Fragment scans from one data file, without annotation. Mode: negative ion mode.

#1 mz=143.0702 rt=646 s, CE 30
```text
* 56.9290 -> 48.78
* 59.0127 -> 51.42
* 61.9872 -> 100.00
* 87.1243 -> 45.97
* 116.1209 -> 44.99
```

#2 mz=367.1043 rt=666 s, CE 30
```text
* 71.0127 -> 5.03
* 85.0090 -> 5.58
* 113.0232 -> 17.52
* 115.0195 -> 3.64
* 127.0197 -> 3.41
* 145.0301 -> 6.78
* 157.0303 -> 12.02
* 187.0409 -> 20.12
* 203.0508 -> 5.80
* 205.0515 -> 6.12
* 214.1891 -> 5.35
* 214.1955 -> 19.21
* 217.0515 -> 4.41
* 247.0624 -> 21.75
* 277.0727 -> 8.68
* 304.0059 -> 7.48
* 307.0837 -> 18.99
* 367.1043 -> 100.00
```

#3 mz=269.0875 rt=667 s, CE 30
```text
* 60.0803 -> 7.63
* 66.9582 -> 11.87
* 75.0918 -> 9.33
* 80.0377 -> 7.50
* 84.8648 -> 8.51
* 89.0233 -> 31.85
* 92.9500 -> 11.19
* 92.9516 -> 12.10
* 106.1303 -> 8.36
* 133.8487 -> 11.24
* 138.9981 -> 7.68
* 148.9848 -> 8.00
* 151.0262 -> 9.56
* 158.8803 -> 8.91
* 171.9964 -> 9.31
* 213.8592 -> 41.32
* 213.8657 -> 100.00
* 243.2154 -> 9.26
```

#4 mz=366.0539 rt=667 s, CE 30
```text
* 71.0128 -> 6.12
* 107.0491 -> 6.37
* 113.0232 -> 13.29
* 125.0234 -> 5.21
* 144.0339 -> 6.90
* 156.0339 -> 12.25
* 186.0446 -> 14.59
* 202.0476 -> 100.00
* 217.8454 -> 12.93
* 217.8521 -> 10.15
* 220.0587 -> 8.04
* 246.0662 -> 22.11
* 276.0763 -> 6.31
* 284.0510 -> 34.57
* 304.0034 -> 11.13
* 306.0872 -> 18.40
* 354.9961 -> 4.86
* 366.0571 -> 5.34
```

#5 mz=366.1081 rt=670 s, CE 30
```text
* 71.0127 -> 5.13
* 84.0127 -> 5.08
* 85.0283 -> 2.95
* 113.0232 -> 19.90
* 114.0234 -> 3.65
* 126.0232 -> 4.90
* 144.0339 -> 8.61
* 156.0339 -> 12.07
* 168.0340 -> 4.54
* 186.0446 -> 18.23
* 202.0477 -> 16.14
* 204.0550 -> 4.72
* 216.0552 -> 5.70
* 246.0659 -> 21.96
* 276.0764 -> 7.85
* 284.0510 -> 4.26
* 306.0870 -> 16.13
* 366.1079 -> 100.00
```

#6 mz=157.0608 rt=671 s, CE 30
```text
* 58.0286 -> 1.24
* 59.0128 -> 20.46
* 60.0761 -> 0.98
* 75.0076 -> 2.49
* 91.9215 -> 1.10
* 92.0243 -> 1.11
* 92.9455 -> 1.09
* 92.9472 -> 1.02
* 93.9494 -> 1.03
* 97.0395 -> 2.25
* 113.0596 -> 5.69
* 113.0708 -> 3.52
* 113.0962 -> 1.36
* 125.9972 -> 0.87
* 139.0753 -> 1.13
* 157.0608 -> 100.00
```

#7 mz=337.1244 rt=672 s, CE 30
```text
* 59.0127 -> 7.41
* 61.0657 -> 3.51
* 89.0233 -> 6.57
* 92.9473 -> 4.22
* 113.0231 -> 3.91
* 157.0608 -> 100.00
* 206.8421 -> 3.31
* 254.9061 -> 5.39
* 261.0367 -> 3.74
* 283.1996 -> 3.19
* 304.0033 -> 17.43
* 327.2229 -> 3.71
* 332.0617 -> 3.31
```

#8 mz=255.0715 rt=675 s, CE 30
```text
* 58.8900 -> 17.24
* 75.0076 -> 84.37
* 80.8684 -> 13.87
* 89.0232 -> 15.33
* 122.0632 -> 15.46
* 125.0839 -> 18.29
* 154.9463 -> 100.00
* 157.0607 -> 34.66
* 172.9569 -> 70.49
* 173.0921 -> 87.00
* 178.2025 -> 17.33
* 195.0744 -> 19.10
* 206.1600 -> 14.92
* 216.8185 -> 13.42
* 222.9398 -> 15.02
* 223.1329 -> 16.03
* 253.0841 -> 16.41
```

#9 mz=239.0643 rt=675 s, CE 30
```text
* 59.0127 -> 2.35
* 126.0912 -> 12.99
* 157.0608 -> 100.00
* 239.0654 -> 3.89
```

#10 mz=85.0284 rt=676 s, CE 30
```text
* 55.0178 -> 27.86
* 57.0335 -> 12.52
* 57.9923 -> 100.00
* 85.0282 -> 19.30
```

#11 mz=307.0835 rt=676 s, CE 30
```text
* 71.0127 -> 4.36
* 85.0090 -> 17.03
* 85.0284 -> 5.40
* 113.0231 -> 14.87
* 115.0196 -> 4.08
* 119.0337 -> 5.40
* 127.0195 -> 6.09
* 137.8998 -> 3.34
* 145.0303 -> 24.29
* 157.0302 -> 14.99
* 187.0410 -> 27.49
* 214.8754 -> 16.16
* 214.8821 -> 24.87
* 217.0519 -> 22.94
* 228.0470 -> 3.40
* 237.1235 -> 10.58
* 247.0625 -> 21.83
* 307.0834 -> 100.00
```

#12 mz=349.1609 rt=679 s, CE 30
```text
* 50.9671 -> 3.23
* 59.9976 -> 3.50
* 71.0127 -> 4.20
* 72.9173 -> 2.95
* 129.0297 -> 2.94
* 161.8178 -> 3.07
* 169.0973 -> 100.00
* 219.7654 -> 6.21
* 219.7720 -> 8.12
* 223.2154 -> 3.00
* 254.1778 -> 2.95
* 254.9724 -> 2.98
* 277.2774 -> 3.07
* 278.1679 -> 2.92
* 286.7974 -> 3.23
* 315.0186 -> 2.95
* 331.3906 -> 3.52
* 345.7285 -> 2.96
```

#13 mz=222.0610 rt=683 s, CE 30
```text
* 50.0661 -> 9.31
* 54.0147 -> 7.37
* 59.0128 -> 9.65
* 61.9616 -> 8.14
* 92.9439 -> 7.79
* 123.9007 -> 9.95
* 133.8395 -> 10.93
* 152.0573 -> 7.80
* 178.1894 -> 9.95
* 213.9457 -> 100.00
* 213.9522 -> 40.50
```

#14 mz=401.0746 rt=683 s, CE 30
```text
* 59.0127 -> 7.09
* 89.0233 -> 6.88
* 94.9795 -> 5.92
* 97.0284 -> 5.89
* 113.0232 -> 11.40
* 118.9794 -> 19.64
* 125.0233 -> 13.54
* 148.9900 -> 11.91
* 160.9901 -> 61.57
* 172.9902 -> 17.60
* 179.0006 -> 6.32
* 191.0007 -> 5.80
* 203.0009 -> 19.24
* 218.9048 -> 7.28
* 221.0115 -> 100.00
* 323.0433 -> 7.93
* 383.0642 -> 49.29
* 401.0744 -> 16.87
```

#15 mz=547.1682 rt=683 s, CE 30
```text
* 78.0462 -> 3.58
* 92.9521 -> 3.80
* 113.0232 -> 5.69
* 127.0196 -> 3.51
* 157.0304 -> 5.38
* 169.0300 -> 4.11
* 187.0411 -> 7.79
* 213.0886 -> 3.78
* 213.7705 -> 36.60
* 213.7770 -> 21.40
* 247.0624 -> 9.89
* 293.8495 -> 3.30
* 304.0053 -> 20.42
* 307.0833 -> 9.33
* 331.9074 -> 3.55
* 367.1044 -> 100.00
* 372.3932 -> 3.71
* 448.6772 -> 3.71
```

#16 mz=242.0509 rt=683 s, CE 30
```text
* 56.9267 -> 14.33
* 61.9873 -> 100.00
* 80.0649 -> 15.45
* 83.0106 -> 14.95
* 85.9931 -> 14.04
* 189.1879 -> 14.44
```

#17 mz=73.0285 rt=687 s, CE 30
```text
* 62.2227 -> 8.75
* 62.4063 -> 7.05
* 65.3160 -> 6.82
* 73.0284 -> 100.00
```

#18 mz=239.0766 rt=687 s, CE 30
```text
* 126.0913 -> 15.23
* 157.0608 -> 100.00
* 223.1813 -> 3.22
```

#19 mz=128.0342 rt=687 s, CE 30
```text
* 50.2984 -> 7.29
* 55.8833 -> 8.00
* 62.3995 -> 7.72
* 62.8089 -> 7.03
* 62.8204 -> 7.14
* 65.6581 -> 7.95
* 75.2875 -> 8.69
* 84.5242 -> 8.94
* 87.9968 -> 8.34
* 104.2043 -> 8.70
* 105.7197 -> 8.54
* 106.4817 -> 8.44
* 119.6836 -> 8.89
* 128.0342 -> 100.00
```

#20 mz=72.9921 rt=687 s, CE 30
```text
* 57.7272 -> 6.76
* 60.4647 -> 6.74
* 63.0560 -> 7.81
* 68.6798 -> 7.08
* 72.9920 -> 100.00
```

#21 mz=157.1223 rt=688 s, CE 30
```text
* 59.0127 -> 84.92
* 74.9758 -> 3.29
* 75.0077 -> 8.94
* 75.0640 -> 3.45
* 75.8770 -> 3.38
* 77.9126 -> 3.09
* 85.0282 -> 3.62
* 92.9481 -> 4.15
* 97.0395 -> 8.15
* 113.0232 -> 9.04
* 113.0596 -> 43.20
* 113.0709 -> 21.12
* 113.0960 -> 9.63
* 128.0342 -> 4.16
* 129.0543 -> 3.99
* 129.0659 -> 3.59
* 133.8438 -> 3.87
* 157.1223 -> 100.00
```

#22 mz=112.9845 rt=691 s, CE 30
```text
* 55.0179 -> 7.27
* 57.0335 -> 25.20
* 68.9947 -> 100.00
* 83.0128 -> 4.08
* 84.0206 -> 13.53
* 85.0284 -> 91.89
* 95.0127 -> 2.56
* 112.9845 -> 4.52
```

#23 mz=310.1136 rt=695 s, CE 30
```text
* 59.0128 -> 18.80
* 71.0127 -> 14.07
* 88.0392 -> 51.86
* 89.0233 -> 19.79
* 98.0236 -> 3.28
* 101.0232 -> 7.05
* 113.0232 -> 7.04
* 119.0338 -> 10.17
* 128.0341 -> 4.50
* 130.0498 -> 100.00
* 130.0611 -> 25.68
* 179.0549 -> 4.29
* 189.9663 -> 3.05
* 214.8543 -> 16.43
* 214.8610 -> 21.15
* 233.9432 -> 3.05
* 301.9508 -> 3.85
* 303.9995 -> 12.73
```

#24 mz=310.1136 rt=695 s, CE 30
```text
* 59.0128 -> 18.80
* 71.0127 -> 14.07
* 88.0392 -> 51.86
* 89.0233 -> 19.79
* 98.0236 -> 3.28
* 101.0232 -> 7.05
* 113.0232 -> 7.04
* 119.0338 -> 10.17
* 128.0341 -> 4.50
* 130.0498 -> 100.00
* 130.0611 -> 25.68
* 179.0549 -> 4.29
* 189.9663 -> 3.05
* 214.8543 -> 16.43
* 214.8610 -> 21.15
* 233.9432 -> 3.05
* 301.9508 -> 3.85
* 303.9995 -> 12.73
```

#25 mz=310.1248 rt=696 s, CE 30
```text
* 54.9443 -> 2.90
* 59.0127 -> 22.34
* 71.0127 -> 15.73
* 79.9596 -> 3.00
* 88.0392 -> 60.99
* 89.0232 -> 28.91
* 98.0235 -> 3.70
* 101.0233 -> 11.28
* 113.0232 -> 8.36
* 119.0338 -> 10.83
* 128.0341 -> 4.91
* 130.0498 -> 100.00
* 130.0611 -> 35.13
* 149.0983 -> 3.13
* 179.0551 -> 3.78
* 209.1436 -> 2.97
* 303.9983 -> 3.06
* 304.0067 -> 6.03
```

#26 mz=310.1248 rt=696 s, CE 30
```text
* 54.9443 -> 2.90
* 59.0127 -> 22.34
* 71.0127 -> 15.73
* 79.9596 -> 3.00
* 88.0392 -> 60.99
* 89.0232 -> 28.91
* 98.0235 -> 3.70
* 101.0233 -> 11.28
* 113.0232 -> 8.36
* 119.0338 -> 10.83
* 128.0341 -> 4.91
* 130.0498 -> 100.00
* 130.0611 -> 35.13
* 149.0983 -> 3.13
* 179.0551 -> 3.78
* 209.1436 -> 2.97
* 303.9983 -> 3.06
* 304.0067 -> 6.03
```

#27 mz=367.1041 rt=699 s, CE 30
```text
* 71.0127 -> 6.75
* 85.0091 -> 7.63
* 85.0284 -> 3.81
* 89.0233 -> 2.30
* 113.0232 -> 23.85
* 115.0196 -> 4.28
* 125.0233 -> 3.38
* 127.0197 -> 4.80
* 145.0302 -> 10.30
* 157.0303 -> 16.00
* 169.0303 -> 5.14
* 187.0409 -> 21.72
* 205.0515 -> 5.26
* 217.0516 -> 6.53
* 247.0624 -> 20.35
* 277.0729 -> 9.45
* 307.0834 -> 22.28
* 367.1041 -> 100.00
```

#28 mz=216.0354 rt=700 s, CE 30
```text
* 51.0661 -> 10.07
* 51.9123 -> 9.41
* 59.0127 -> 100.00
* 71.0890 -> 10.94
* 101.0236 -> 11.28
* 102.9835 -> 11.98
* 121.1617 -> 9.85
* 148.0529 -> 9.79
* 174.9916 -> 74.37
* 209.2239 -> 11.34
* 209.7733 -> 9.89
* 210.1077 -> 11.00
```

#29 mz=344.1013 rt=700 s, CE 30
```text
* 56.9228 -> 2.79
* 57.9716 -> 2.82
* 63.9614 -> 4.18
* 76.9692 -> 4.56
* 80.9640 -> 2.84
* 100.0392 -> 7.59
* 100.8957 -> 3.05
* 134.9159 -> 3.02
* 164.0377 -> 100.00
* 279.2254 -> 2.98
* 304.0013 -> 6.23
```

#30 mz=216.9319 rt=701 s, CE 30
```text
* 54.9315 -> 13.64
* 59.0128 -> 100.00
* 71.0128 -> 19.09
* 72.0751 -> 14.69
* 89.0233 -> 33.59
* 108.9459 -> 15.08
* 113.0231 -> 17.92
* 119.0337 -> 23.99
* 120.9870 -> 13.88
* 129.9101 -> 15.61
* 145.0970 -> 17.48
* 147.9323 -> 14.42
* 171.1017 -> 16.72
* 174.9914 -> 85.64
* 202.9137 -> 14.44
```

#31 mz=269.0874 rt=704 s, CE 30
```text
* 60.9628 -> 16.51
* 89.0233 -> 100.00
* 133.8524 -> 22.74
* 143.9509 -> 15.53
* 157.1942 -> 16.28
* 164.8925 -> 20.47
* 177.0275 -> 18.31
* 178.2067 -> 16.21
* 184.7931 -> 17.67
* 235.9129 -> 18.73
* 257.7567 -> 18.73
```

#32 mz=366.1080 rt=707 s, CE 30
```text
* 71.0128 -> 5.51
* 84.0127 -> 7.67
* 85.0284 -> 2.20
* 113.0234 -> 20.98
* 114.0234 -> 3.58
* 125.0233 -> 3.36
* 126.0234 -> 3.85
* 144.0339 -> 10.21
* 156.0340 -> 15.49
* 168.0340 -> 4.24
* 186.0447 -> 21.41
* 204.0552 -> 4.68
* 216.0554 -> 5.81
* 221.0080 -> 2.82
* 246.0660 -> 18.71
* 276.0768 -> 7.11
* 306.0872 -> 19.96
* 366.1080 -> 100.00
```

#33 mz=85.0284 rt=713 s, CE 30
```text
* 55.0179 -> 29.46
* 57.0335 -> 18.69
* 57.9924 -> 100.00
* 85.0284 -> 36.60
```

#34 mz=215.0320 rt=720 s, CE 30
```text
* 52.9538 -> 50.54
* 59.0128 -> 52.80
* 62.0105 -> 51.56
* 88.0393 -> 100.00
* 89.0203 -> 49.69
* 89.0234 -> 66.52
* 92.9449 -> 68.78
* 101.8539 -> 52.99
* 118.0500 -> 64.77
* 174.9763 -> 58.28
* 178.1952 -> 53.23
* 200.8633 -> 50.70
```

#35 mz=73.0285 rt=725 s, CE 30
```text
* 50.3856 -> 6.02
* 52.5699 -> 5.83
* 55.0607 -> 5.91
* 66.6072 -> 6.18
* 69.8983 -> 5.65
* 73.0284 -> 100.00
```

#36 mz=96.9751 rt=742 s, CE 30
```text
* 71.1006 -> 3.49
* 76.9689 -> 37.79
* 78.9579 -> 9.61
* 78.9645 -> 42.82
* 94.9794 -> 42.38
* 96.9750 -> 100.00
```

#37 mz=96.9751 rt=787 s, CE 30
```text
* 70.0851 -> 2.49
* 76.9689 -> 40.50
* 78.9646 -> 52.44
* 87.0258 -> 2.74
* 94.9795 -> 45.09
* 96.9751 -> 100.00
```

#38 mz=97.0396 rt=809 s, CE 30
```text
* 63.0807 -> 6.17
* 76.9689 -> 68.17
* 78.9646 -> 100.00
* 92.9567 -> 7.50
* 94.9795 -> 73.73
* 97.0395 -> 16.30
```
